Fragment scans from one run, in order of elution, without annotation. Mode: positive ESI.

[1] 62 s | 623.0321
large (>33%): [623.031 / 558.015 / 540.006 / 477.989]
medium (8-33%): [541.008 / 475.994 / 455.988 / 415.972 / 413.977 / 393.969 / 351.958 / 331.953]
small (<8%): [353.953 / 289.941]

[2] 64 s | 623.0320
large (>33%): [623.031 / 558.017 / 540.006 / 477.988]
medium (8-33%): [541.008 / 475.992 / 455.986 / 415.971 / 413.976 / 393.972 / 351.960 / 331.954]
small (<8%): [457.980 / 289.943]

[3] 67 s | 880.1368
large (>33%): [259.114]
medium (8-33%): [644.009 / 260.116]
small (<8%): [645.010 / 622.020 / 277.122 / 263.143 / 261.115 / 245.090 / 159.093]

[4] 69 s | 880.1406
large (>33%): [259.115]
medium (8-33%): [644.012 / 260.118]
small (<8%): [645.006 / 622.043 / 261.121]

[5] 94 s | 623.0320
large (>33%): [623.033 / 558.017 / 540.006 / 477.989]
medium (8-33%): [541.007 / 475.992 / 455.987 / 415.973 / 413.976 / 393.970 / 351.959 / 331.953]
small (<8%): [457.983 / 289.943]

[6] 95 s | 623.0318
large (>33%): [623.033 / 558.017 / 540.007 / 477.989]
medium (8-33%): [541.010 / 475.994 / 455.987 / 415.972 / 413.977 / 393.969 / 351.959 / 331.954]
small (<8%): [457.983 / 289.943]

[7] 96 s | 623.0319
large (>33%): [623.032 / 558.016 / 540.005 / 477.989]
medium (8-33%): [541.008 / 475.992 / 455.987 / 415.973 / 413.976 / 393.970 / 351.960 / 331.953]
small (<8%): [457.983 / 289.942]

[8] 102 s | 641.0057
large (>33%): [602.023]
medium (8-33%): [622.007 / 619.982 / 603.021 / 601.942 / 582.026 / 455.992 / 440.182 / 439.027 / 418.831 / 330.970 / 290.971 / 284.182 / 241.934]

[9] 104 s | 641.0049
large (>33%): [602.026]
medium (8-33%): [603.030 / 582.022]
small (<8%): [641.012 / 601.903 / 517.957 / 457.981 / 395.805 / 393.971 / 384.110 / 371.182 / 335.017 / 246.074 / 216.950]

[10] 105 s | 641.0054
large (>33%): [602.024]
medium (8-33%): [582.021]
small (<8%): [622.024 / 608.250 / 603.018 / 602.955 / 540.009 / 497.327 / 458.067 / 454.000 / 395.729 / 373.962 / 360.121 / 217.081]

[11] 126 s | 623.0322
large (>33%): [623.032 / 558.016 / 540.005 / 477.988]
medium (8-33%): [541.008 / 475.993 / 455.988 / 415.972 / 413.976 / 393.970 / 331.953]
small (<8%): [457.983 / 351.961 / 289.943]

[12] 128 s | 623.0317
large (>33%): [623.031 / 558.016 / 540.005 / 477.989]
medium (8-33%): [541.008 / 475.993 / 455.986 / 415.971 / 413.975 / 393.969 / 351.960 / 331.953]
small (<8%): [457.982 / 289.942]

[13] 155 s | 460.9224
large (>33%): [229.153 / 215.139]
medium (8-33%): [442.215 / 341.191 / 314.138 / 272.138 / 230.154 / 227.119 / 223.076 / 214.123 / 157.102 / 155.082 / 129.102 / 102.057]

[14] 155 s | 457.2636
large (>33%): [229.155]
medium (8-33%): [389.191 / 383.202 / 324.164 / 231.158 / 230.151 / 215.138 / 213.089 / 201.126 / 183.150 / 183.113 / 159.076 / 136.079 / 129.106]

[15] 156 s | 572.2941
large (>33%): [215.139]
medium (8-33%): [455.226 / 229.117 / 216.144 / 209.090 / 183.149 / 183.117 / 166.089 / 136.073]
small (<8%): [325.172 / 226.158 / 212.099 / 181.101 / 155.122]

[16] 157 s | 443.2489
large (>33%): [229.153]
medium (8-33%): [317.116 / 309.146 / 240.137 / 239.139 / 230.157 / 229.118 / 212.113 / 188.070 / 185.090 / 183.148 / 169.098 / 129.105 / 120.083]

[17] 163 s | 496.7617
large (>33%): [215.138 / 211.145 / 183.149]
medium (8-33%): [381.145 / 351.181 / 323.181 / 277.205 / 267.111 / 252.110 / 224.119 / 185.165 / 184.151 / 129.106 / 110.076]

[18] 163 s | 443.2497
large (>33%): [229.155]
medium (8-33%): [230.153 / 187.112 / 186.126 / 185.092 / 183.149 / 169.097]
small (<8%): [344.175 / 244.156 / 231.162 / 213.089 / 201.130 / 186.092 / 141.104]

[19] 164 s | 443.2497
large (>33%): [229.153]
medium (8-33%): [230.157 / 197.095 / 187.111 / 185.094 / 183.150 / 169.099 / 155.120 / 120.081]
small (<8%): [300.154 / 215.132 / 148.065 / 129.069 / 127.090]

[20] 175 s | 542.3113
large (>33%): [410.238 / 311.168 / 228.137 / 215.138 / 197.165 / 171.114 / 143.119]
medium (8-33%): [382.251 / 315.171 / 311.136 / 284.153 / 247.131 / 217.065 / 159.076]

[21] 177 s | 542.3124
large (>33%): [410.243 / 393.225 / 311.166 / 171.114 / 169.134 / 143.120]
medium (8-33%): [329.182 / 297.158 / 293.161 / 283.177 / 228.139 / 212.138 / 197.166 / 197.099]

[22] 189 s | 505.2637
large (>33%): [263.138]
medium (8-33%): [310.176 / 307.163 / 264.142 / 217.136 / 215.142 / 209.087 / 199.109 / 192.039 / 178.071 / 120.080]
small (<8%): [303.139 / 263.096 / 167.089]

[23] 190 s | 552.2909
large (>33%): [530.297 / 529.293 / 319.161 / 262.120 / 235.106 / 204.131]
medium (8-33%): [511.282 / 476.217 / 377.149 / 215.103 / 187.107 / 183.149 / 147.114 / 120.084]

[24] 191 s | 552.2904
large (>33%): [530.298 / 529.295 / 326.168 / 319.160 / 262.115 / 235.112 / 215.104 / 204.135 / 187.109 / 120.081]
medium (8-33%): [320.160 / 186.127 / 147.111 / 129.103]

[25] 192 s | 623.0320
large (>33%): [623.031 / 558.016 / 540.006 / 477.988]
medium (8-33%): [541.008 / 475.993 / 455.988 / 415.974 / 413.975 / 393.971 / 351.958 / 331.952]
small (<8%): [478.986 / 457.983]

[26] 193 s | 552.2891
large (>33%): [529.297 / 326.170 / 319.160 / 262.117 / 235.109 / 215.103 / 204.133 / 120.083]
medium (8-33%): [530.311 / 432.237 / 229.150 / 187.110 / 186.126 / 183.149]

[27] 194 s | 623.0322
large (>33%): [623.032 / 540.005 / 477.988]
medium (8-33%): [558.017 / 541.009 / 475.994 / 455.988 / 415.973 / 413.976 / 393.970 / 351.960 / 331.953]
small (<8%): [457.983 / 289.942]

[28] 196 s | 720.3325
large (>33%): [533.235 / 341.159 / 284.140 / 256.144]
medium (8-33%): [646.318 / 622.041 / 534.239 / 512.208 / 232.082 / 212.103 / 193.084 / 175.073 / 145.060 / 130.071]

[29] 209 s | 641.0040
large (>33%): [602.025]
medium (8-33%): [622.025 / 603.046 / 601.974 / 582.018 / 522.006 / 518.014 / 129.068]
small (<8%): [539.995 / 504.180 / 362.163 / 229.100 / 227.170 / 185.165]

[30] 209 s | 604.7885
large (>33%): [302.149]
medium (8-33%): [513.211 / 512.196 / 303.150 / 205.097]
small (<8%): [541.302 / 496.188 / 495.175 / 387.123 / 283.146 / 256.141 / 255.102 / 239.130 / 188.070]

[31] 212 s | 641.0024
large (>33%): [602.023]
medium (8-33%): [603.023]
small (<8%): [603.288 / 552.468 / 518.017 / 496.765 / 470.196 / 457.974 / 455.996 / 411.274 / 393.979 / 381.061 / 379.035 / 290.004]

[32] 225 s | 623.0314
large (>33%): [623.032 / 558.016 / 540.005 / 477.988]
medium (8-33%): [541.008 / 475.993 / 455.986 / 415.971 / 413.976 / 393.971 / 351.960 / 331.953]
small (<8%): [457.982 / 289.943]

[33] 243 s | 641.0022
large (>33%): [602.017]
medium (8-33%): [562.024 / 540.016]
small (<8%): [603.017 / 543.122 / 542.357 / 535.509 / 518.035 / 498.993 / 380.160 / 276.935 / 192.147 / 136.075 / 98.977]

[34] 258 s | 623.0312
large (>33%): [623.033 / 558.017 / 540.006 / 477.989]
medium (8-33%): [541.009 / 475.994 / 455.986 / 415.972 / 413.978 / 393.971 / 331.953]
small (<8%): [457.985 / 351.959 / 289.943]

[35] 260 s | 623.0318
large (>33%): [623.032 / 540.005 / 477.989]
medium (8-33%): [558.016 / 541.007 / 475.994 / 455.987 / 415.972 / 413.976 / 393.969 / 351.959 / 331.953]
small (<8%): [457.982 / 289.943]

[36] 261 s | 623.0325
large (>33%): [623.032 / 558.016 / 540.006 / 477.988]
medium (8-33%): [541.007 / 475.992 / 457.983 / 455.987 / 415.972 / 413.975 / 393.970 / 351.958 / 331.953 / 289.943]

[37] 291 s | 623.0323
large (>33%): [623.031 / 558.015 / 540.005 / 477.989]
medium (8-33%): [541.009 / 475.992 / 455.986 / 415.971 / 413.976 / 393.969 / 351.960 / 331.953 / 289.944]
small (<8%): [353.954]

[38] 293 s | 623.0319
large (>33%): [623.032 / 540.006 / 477.988]
medium (8-33%): [558.016 / 541.009 / 475.993 / 455.987 / 415.973 / 413.974 / 393.970 / 351.960 / 331.953]
small (<8%): [457.983 / 289.943]

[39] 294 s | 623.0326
large (>33%): [623.032 / 558.017 / 540.006 / 477.990]
medium (8-33%): [541.007 / 475.993 / 455.987 / 415.972 / 413.976 / 393.971 / 351.960 / 331.953]
small (<8%): [457.983 / 289.942]

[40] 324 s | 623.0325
large (>33%): [623.031 / 558.017 / 540.006 / 477.988]
medium (8-33%): [541.010 / 475.993 / 455.987 / 415.971 / 413.977 / 393.969 / 351.961 / 331.953]
small (<8%): [457.981 / 353.957]

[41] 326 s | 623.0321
large (>33%): [623.031 / 558.017 / 540.006 / 477.990]
medium (8-33%): [541.008 / 475.993 / 455.986 / 415.972 / 413.974 / 393.969 / 351.959 / 331.953 / 289.943]
small (<8%): [457.981]

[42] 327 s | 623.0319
large (>33%): [623.031 / 558.016 / 540.006 / 477.988]
medium (8-33%): [541.009 / 475.992 / 455.986 / 415.970 / 413.975 / 393.968 / 351.960 / 331.952]
small (<8%): [457.982 / 289.940]

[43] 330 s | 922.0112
large (>33%): [922.012]
small (<8%): [867.078 / 792.818 / 619.561 / 566.614 / 304.115 / 299.145 / 277.903 / 271.129 / 237.011]

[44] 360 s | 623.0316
large (>33%): [623.032 / 540.006 / 477.989]
medium (8-33%): [558.016 / 541.010 / 475.992 / 455.988 / 415.972 / 413.973 / 393.970 / 351.960 / 331.953]
small (<8%): [353.956 / 289.941]

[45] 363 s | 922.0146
large (>33%): [922.010]
small (<8%): [789.992 / 684.699 / 657.994 / 636.096 / 407.903 / 407.215 / 275.028]

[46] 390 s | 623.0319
large (>33%): [623.032 / 558.015 / 540.005 / 477.989]
medium (8-33%): [541.009 / 475.994 / 455.986 / 415.970 / 413.976 / 393.970 / 351.960 / 331.953 / 289.945]
small (<8%): [457.982]

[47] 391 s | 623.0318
large (>33%): [623.033 / 558.016 / 540.005 / 477.988]
medium (8-33%): [541.008 / 475.994 / 455.988 / 415.972 / 413.976 / 393.970 / 351.960 / 331.954]
small (<8%): [395.963 / 289.943]

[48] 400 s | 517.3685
large (>33%): [517.369]
small (<8%): [387.254 / 365.237 / 359.211 / 265.063 / 251.050 / 147.002 / 145.025 / 136.068 / 132.056]

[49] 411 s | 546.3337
large (>33%): [375.169]
medium (8-33%): [431.233 / 376.172 / 319.106 / 263.049]
small (<8%): [488.796 / 488.291 / 487.292 / 433.243 / 432.232 / 431.190 / 393.195 / 264.048]

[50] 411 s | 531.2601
large (>33%): [531.258]
medium (8-33%): [375.169 / 320.114]
small (<8%): [432.252 / 431.224 / 412.008 / 376.147 / 363.172 / 330.223 / 319.115 / 263.051 / 222.114 / 136.063 / 101.064]

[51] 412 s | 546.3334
large (>33%): [375.171 / 319.109]
medium (8-33%): [431.232 / 376.173 / 320.110 / 263.047]
small (<8%): [509.284 / 487.289 / 433.230 / 432.235 / 394.184 / 377.178 / 305.955 / 124.023]

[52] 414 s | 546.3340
large (>33%): [375.170 / 319.107]
medium (8-33%): [431.238 / 376.170 / 320.109 / 263.045]
small (<8%): [509.280 / 487.299 / 393.186 / 377.173 / 264.061 / 230.044 / 228.128 / 125.097]

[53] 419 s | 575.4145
large (>33%): [575.413]
small (<8%): [572.038 / 516.034 / 428.007 / 359.072 / 292.841 / 252.069 / 239.088 / 233.152 / 205.081 / 191.069 / 178.063 / 123.012 / 104.925]

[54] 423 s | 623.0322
large (>33%): [623.033 / 558.017 / 540.007 / 477.988]
medium (8-33%): [541.007 / 475.995 / 457.981 / 455.987 / 415.972 / 413.978 / 393.972 / 351.959 / 331.955]
small (<8%): [289.942]

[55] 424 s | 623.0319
large (>33%): [623.032 / 558.017 / 540.005 / 477.990]
medium (8-33%): [541.009 / 475.994 / 457.987 / 455.986 / 415.971 / 413.976 / 393.969 / 351.959 / 331.954]
small (<8%): [353.957]

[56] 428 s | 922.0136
large (>33%): [922.012]
small (<8%): [854.071 / 803.459 / 789.953 / 677.974 / 566.017 / 559.246 / 540.233 / 245.067]

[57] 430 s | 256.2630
large (>33%): [256.261]
medium (8-33%): [102.099]
small (<8%): [214.102 / 204.951 / 198.075 / 190.999 / 173.082 / 170.065 / 167.074 / 158.138 / 157.099 / 144.140 / 137.135 / 116.993]

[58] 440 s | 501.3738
large (>33%): [501.373]
small (<8%): [256.086 / 197.074 / 176.069 / 123.042]

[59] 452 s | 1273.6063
large (>33%): [637.304 / 581.241]
medium (8-33%): [638.307 / 582.244 / 525.178 / 393.085]
small (<8%): [639.311 / 583.248 / 526.182 / 469.117 / 394.089 / 337.023]

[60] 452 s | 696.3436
large (>33%): [659.285 / 637.304 / 581.242 / 525.180]
medium (8-33%): [638.307 / 582.246 / 393.084 / 337.024]
small (<8%): [639.308 / 583.249 / 526.181 / 469.118 / 394.087 / 239.046]

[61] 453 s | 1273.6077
large (>33%): [637.307 / 581.242]
medium (8-33%): [659.290 / 638.309 / 583.246 / 582.246 / 526.186 / 525.179 / 393.085 / 337.026]
small (<8%): [639.310 / 581.139 / 394.091 / 147.120]

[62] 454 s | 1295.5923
large (>33%): [660.293 / 659.286]
medium (8-33%): [661.299 / 660.205 / 638.295 / 637.300]
small (<8%): [701.326 / 638.339 / 583.245 / 581.241 / 579.602 / 342.773 / 242.892 / 156.044]

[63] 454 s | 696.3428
large (>33%): [659.285 / 638.313 / 637.304 / 582.250 / 581.243 / 525.177 / 393.086]
medium (8-33%): [526.172 / 337.022 / 147.120]
small (<8%): [583.248 / 450.287 / 392.796 / 311.304]

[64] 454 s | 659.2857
large (>33%): [659.282]
small (<8%): [602.507 / 525.140 / 258.816 / 244.073 / 197.075 / 184.892 / 161.099]

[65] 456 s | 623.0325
large (>33%): [623.031 / 540.003 / 477.989]
medium (8-33%): [558.018 / 541.011 / 475.993 / 457.983 / 455.987 / 415.971 / 413.977 / 393.969 / 351.963 / 331.951 / 289.941]

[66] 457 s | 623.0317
large (>33%): [623.033 / 540.006 / 477.988]
medium (8-33%): [558.017 / 541.008 / 475.992 / 455.986 / 415.974 / 413.976 / 393.969 / 351.957 / 331.953]
small (<8%): [457.985 / 289.945]

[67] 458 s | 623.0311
large (>33%): [623.031 / 558.017 / 540.005 / 477.989]
medium (8-33%): [541.007 / 475.991 / 455.987 / 415.972 / 413.976 / 393.969 / 351.961 / 331.951]
small (<8%): [457.983 / 289.945]

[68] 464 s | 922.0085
large (>33%): [922.013]
small (<8%): [789.964 / 753.476 / 580.664 / 526.624 / 466.186 / 342.896 / 341.929 / 320.953 / 300.780 / 279.178 / 242.844 / 110.994]

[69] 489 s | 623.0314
large (>33%): [623.032 / 558.018 / 540.007 / 477.989]
medium (8-33%): [541.012 / 475.993 / 455.986 / 415.973 / 413.976 / 393.970 / 331.953]
small (<8%): [351.957 / 333.950 / 289.941]

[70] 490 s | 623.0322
large (>33%): [623.032 / 540.005 / 477.991]
medium (8-33%): [558.014 / 541.006 / 475.994 / 455.986 / 415.970 / 413.976 / 393.969 / 351.958 / 331.952 / 289.945]
small (<8%): [457.979]

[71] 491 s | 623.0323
large (>33%): [623.031 / 558.015 / 540.006 / 477.989]
medium (8-33%): [541.008 / 475.994 / 455.986 / 415.971 / 413.976 / 393.969 / 351.960 / 331.953]
small (<8%): [457.982 / 289.942]

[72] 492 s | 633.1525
large (>33%): [633.150]
medium (8-33%): [357.065 / 356.070 / 355.070 / 301.059 / 223.063]
small (<8%): [360.027 / 300.069 / 299.060 / 286.998 / 285.013 / 227.042 / 225.046 / 224.061]

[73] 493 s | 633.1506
large (>33%): [633.151]
medium (8-33%): [358.064 / 357.070 / 356.065 / 355.070 / 301.064 / 299.059 / 287.012 / 281.044 / 225.059 / 223.065]
small (<8%): [361.016 / 329.248 / 227.040]

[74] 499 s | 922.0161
large (>33%): [922.016]
small (<8%): [621.432 / 611.035 / 577.509 / 505.125 / 357.011 / 341.266 / 333.173 / 321.201 / 321.146 / 304.155 / 303.828 / 196.069 / 191.042]

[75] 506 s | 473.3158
large (>33%): [361.190 / 305.128 / 249.065]
medium (8-33%): [417.252 / 362.194 / 306.131]
small (<8%): [418.259 / 363.189 / 307.003 / 251.041 / 250.075 / 173.044 / 171.016 / 152.071]

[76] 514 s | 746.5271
large (>33%): [195.003]
medium (8-33%): [389.258 / 175.135 / 115.084]
small (<8%): [622.439 / 579.534 / 563.388 / 447.285 / 388.200 / 384.732 / 273.928 / 196.004 / 162.017 / 119.084]

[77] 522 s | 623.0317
large (>33%): [623.031 / 540.004 / 477.987]
medium (8-33%): [558.017 / 541.005 / 475.994 / 455.985 / 415.971 / 413.977 / 393.969 / 351.961 / 331.952 / 289.944]
small (<8%): [353.956]

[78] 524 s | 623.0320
large (>33%): [623.030 / 540.005 / 477.989]
medium (8-33%): [558.015 / 541.007 / 475.991 / 455.987 / 415.972 / 413.973 / 393.969 / 351.959 / 331.953]
small (<8%): [457.984 / 289.941]

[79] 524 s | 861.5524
large (>33%): [527.302 / 472.238 / 471.239 / 416.178 / 415.173]
medium (8-33%): [619.298 / 581.233 / 563.226 / 529.306 / 528.303 / 268.125 / 267.123 / 190.905 / 163.111]

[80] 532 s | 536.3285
large (>33%): [365.165 / 309.103 / 253.042]
medium (8-33%): [421.234 / 366.170 / 310.107 / 282.277 / 254.046]
small (<8%): [499.275 / 383.176 / 367.171 / 327.112 / 271.055 / 147.117]

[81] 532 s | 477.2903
large (>33%): [309.103 / 253.041]
medium (8-33%): [365.165 / 310.112 / 254.045 / 147.120]
small (<8%): [366.171 / 327.121 / 309.062 / 271.050 / 255.049 / 177.012 / 153.071]

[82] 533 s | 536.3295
large (>33%): [365.169 / 309.105 / 253.043]
medium (8-33%): [421.234 / 366.176 / 310.111 / 282.279 / 271.051 / 254.045 / 147.120]
small (<8%): [383.176 / 327.109 / 283.284 / 253.006]

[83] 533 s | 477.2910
large (>33%): [309.104 / 253.041]
medium (8-33%): [365.159 / 310.114 / 254.047 / 193.086 / 147.118]
small (<8%): [366.162 / 348.193 / 309.034 / 307.117 / 195.066 / 148.120 / 123.114]

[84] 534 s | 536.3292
large (>33%): [365.166 / 309.104 / 282.278 / 253.041]
medium (8-33%): [453.780 / 422.236 / 421.229 / 366.172 / 310.110 / 283.286 / 281.297 / 271.061 / 254.045 / 109.102]

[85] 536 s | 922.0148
large (>33%): [922.010]
medium (8-33%): [355.073 / 284.816]
small (<8%): [689.339 / 429.022 / 339.151 / 293.245 / 280.109 / 279.014 / 268.893 / 223.063 / 207.087 / 190.899 / 170.023]

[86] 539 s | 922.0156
large (>33%): [922.013]
medium (8-33%): [299.060]
small (<8%): [417.123 / 415.180 / 346.774 / 287.062 / 285.821 / 265.060 / 233.038 / 207.118 / 195.100 / 179.065 / 150.130 / 124.940]

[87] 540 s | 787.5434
large (>33%): [195.003]
medium (8-33%): [785.173 / 784.187 / 285.811 / 265.143]
small (<8%): [595.555 / 593.540 / 323.174 / 311.151 / 288.793 / 223.061 / 214.950 / 185.894 / 124.092]

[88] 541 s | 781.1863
large (>33%): [781.187]
medium (8-33%): [373.101 / 361.023 / 360.031 / 359.060 / 359.031 / 357.068 / 356.073 / 355.068 / 301.063 / 300.067 / 299.064 / 223.064]
small (<8%): [287.005]

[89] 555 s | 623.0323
large (>33%): [623.031 / 558.017 / 540.006 / 477.988]
medium (8-33%): [541.008 / 475.992 / 455.987 / 415.969 / 413.976 / 393.969 / 351.959 / 331.955]
small (<8%): [457.982 / 289.939]

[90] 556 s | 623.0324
large (>33%): [623.031 / 558.018 / 540.006 / 477.990]
medium (8-33%): [541.010 / 475.994 / 457.982 / 455.985 / 415.971 / 413.972 / 393.969 / 351.960 / 331.955 / 289.944]

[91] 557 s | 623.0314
large (>33%): [623.032 / 558.017 / 540.005 / 477.989]
medium (8-33%): [541.009 / 475.990 / 457.982 / 455.984 / 415.973 / 413.977 / 393.970 / 331.954 / 289.942]
small (<8%): [290.926]

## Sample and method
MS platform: maXis
Run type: blank
Study: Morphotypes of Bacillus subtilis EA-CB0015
